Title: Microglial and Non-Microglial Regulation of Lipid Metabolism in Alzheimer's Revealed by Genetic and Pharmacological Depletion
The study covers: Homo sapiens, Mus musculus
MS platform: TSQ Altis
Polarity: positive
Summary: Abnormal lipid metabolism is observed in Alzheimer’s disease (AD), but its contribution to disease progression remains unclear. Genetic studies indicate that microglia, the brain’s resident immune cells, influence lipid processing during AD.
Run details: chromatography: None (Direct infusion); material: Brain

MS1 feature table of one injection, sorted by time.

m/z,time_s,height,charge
607.9,53,3.2e5,-
504.8,53,3.1e5,-
558.2,53,3.1e5,-
676.1,53,2.8e5,-
908.1,53,2.8e5,-
504.0,53,2.7e5,-
685.6,54,3.3e5,-
527.3,54,3.1e5,-
655.3,54,3.0e5,-
656.5,54,2.7e5,-
673.8,54,2.1e5,-
530.8,54,2.9e5,-
560.4,54,2.3e5,-
563.8,55,3.3e5,-
866.9,55,3.2e5,-
534.2,55,3.2e5,-
586.6,55,3.0e5,-
956.2,55,2.9e5,-
975.8,55,2.6e5,-
895.7,55,3.2e5,-
965.4,55,3.2e5,-
969.7,55,3.0e5,1
665.5,55,3.0e5,-
544.0,55,2.5e5,-
720.4,56,3.3e5,-
571.9,56,3.2e5,-
963.6,56,3.1e5,-
973.9,56,3.1e5,-
938.9,56,3.0e5,-
518.3,56,2.9e5,-
643.6,56,2.3e5,-
656.1,56,3.3e5,-
540.1,56,3.2e5,-
958.5,56,3.1e5,-
583.8,56,3.0e5,-
976.8,56,3.0e5,-
919.5,56,3.0e5,-
979.2,56,2.9e5,-
535.9,56,2.7e5,-
942.7,56,2.7e5,-
588.2,57,3.1e5,-
982.6,57,3.1e5,-
544.4,57,3.1e5,-
533.4,57,3.1e5,-
909.3,57,3.1e5,-
983.8,57,3.3e5,1
622.9,57,3.2e5,-
959.8,57,3.2e5,-
992.7,57,3.1e5,-
965.9,57,2.7e5,-
567.9,57,2.6e5,-
988.2,57,2.5e5,-
889.1,58,3.2e5,-
531.6,58,3.2e5,-
653.9,58,3.0e5,-
665.1,58,2.8e5,-
628.0,58,2.6e5,-
664.7,58,3.3e5,-
907.1,58,3.2e5,-
660.0,58,3.2e5,-
989.9,58,3.1e5,1
676.0,58,3.1e5,-
940.8,58,3.1e5,-
911.0,58,3.1e5,-
894.6,58,3.1e5,-
642.5,58,3.1e5,-
686.5,58,2.9e5,-
836.1,58,2.9e5,-
924.0,58,2.7e5,-
963.1,59,3.3e5,1
887.5,59,3.2e5,-
689.2,59,3.2e5,-
864.0,59,3.1e5,-
599.8,59,2.7e5,-
745.9,59,3.2e5,-
643.3,59,3.2e5,-
984.2,59,3.2e5,-
541.9,59,3.1e5,-
656.5,59,3.1e5,-
917.3,59,3.1e5,-
603.1,59,3.0e5,-
627.0,59,3.0e5,-
983.3,59,2.9e5,-
937.1,59,2.8e5,-
936.1,59,2.8e5,-
992.2,59,2.7e5,-
980.1,60,3.2e5,-
624.3,60,3.0e5,-
891.1,60,2.9e5,-
672.3,60,2.8e5,-
959.5,60,2.8e5,-
868.3,60,2.4e5,-
923.1,60,2.4e5,-
895.5,60,3.3e5,-
727.3,302,3.1e5,-
919.2,302,2.7e5,-
743.9,303,2.9e5,-
751.2,303,2.7e5,-
982.0,303,2.5e5,-
988.4,303,2.1e5,-
891.9,303,2.8e5,-
862.8,303,2.6e5,-
983.0,303,2.6e5,-
994.5,303,2.2e5,-
908.2,303,2.0e5,-
636.5,304,3.3e5,-
706.9,304,3.0e5,-
951.9,304,2.9e5,-
691.2,305,3.1e5,-
954.7,305,2.7e5,-
714.8,305,2.6e5,-
687.5,306,3.2e5,-
686.0,306,2.9e5,-
912.0,306,2.8e5,-
629.0,306,2.7e5,-
877.0,306,2.7e5,-
885.1,306,2.6e5,-
690.0,306,2.4e5,-
921.5,307,3.2e5,-
862.1,307,2.7e5,-
710.8,307,2.5e5,-
716.0,307,2.9e5,-
867.0,307,2.8e5,-
926.8,307,2.8e5,-
630.4,307,2.7e5,-
969.3,307,2.7e5,1
904.8,307,2.6e5,-
826.7,308,3.2e5,-
825.9,308,3.2e5,-
852.0,308,2.8e5,-
874.2,308,2.6e5,-
991.8,308,2.3e5,-
899.5,309,3.2e5,-
882.7,309,2.7e5,-
869.8,309,2.4e5,-
833.3,310,3.3e5,-
875.7,310,2.7e5,-
907.4,310,2.6e5,-
972.7,310,2.5e5,-
943.1,310,2.5e5,-
611.5,310,2.3e5,-
715.2,310,2.3e5,-
919.9,310,2.2e5,-
889.2,311,2.6e5,-
941.2,311,2.6e5,-
659.5,311,3.1e5,-
861.3,311,2.8e5,-
650.0,311,2.6e5,-
952.9,311,2.5e5,-
912.5,312,3.1e5,-
881.8,312,2.7e5,-
671.8,312,2.7e5,-
608.3,312,2.7e5,-
644.5,312,2.3e5,-
976.3,313,3.1e5,-
860.1,313,2.7e5,-
850.9,313,2.7e5,-
876.2,313,2.5e5,-
884.1,313,2.5e5,-
802.0,313,2.1e5,-
919.0,313,1.8e5,-
647.7,314,2.9e5,-
865.1,314,2.8e5,-
866.7,314,2.7e5,-
602.4,315,3.1e5,-
672.4,315,2.9e5,-
611.9,315,2.1e5,-
969.7,315,3.2e5,-
629.8,315,2.8e5,-
686.7,315,2.8e5,-
950.3,315,2.3e5,-
620.6,315,1.9e5,-
962.0,316,3.0e5,-
925.3,316,2.8e5,-
888.2,316,2.7e5,-
708.9,316,2.4e5,-
853.1,316,1.8e5,-
901.1,317,3.3e5,-
981.0,317,2.4e5,-
624.5,317,2.4e5,-
997.9,317,2.3e5,-
885.6,318,3.3e5,-
714.5,318,3.1e5,1
719.8,318,2.9e5,-
964.2,318,2.1e5,-
860.7,319,3.2e5,-
635.2,319,3.2e5,-
718.1,319,3.1e5,-
955.9,319,2.9e5,-
975.0,319,2.8e5,-
611.2,319,2.7e5,-
612.6,319,2.4e5,-
959.4,319,2.3e5,-
698.5,319,3.3e5,-
707.2,319,3.1e5,-
895.1,319,3.0e5,-
921.0,319,2.9e5,-
856.0,319,2.7e5,-
824.0,319,2.1e5,-
994.9,319,2.0e5,-
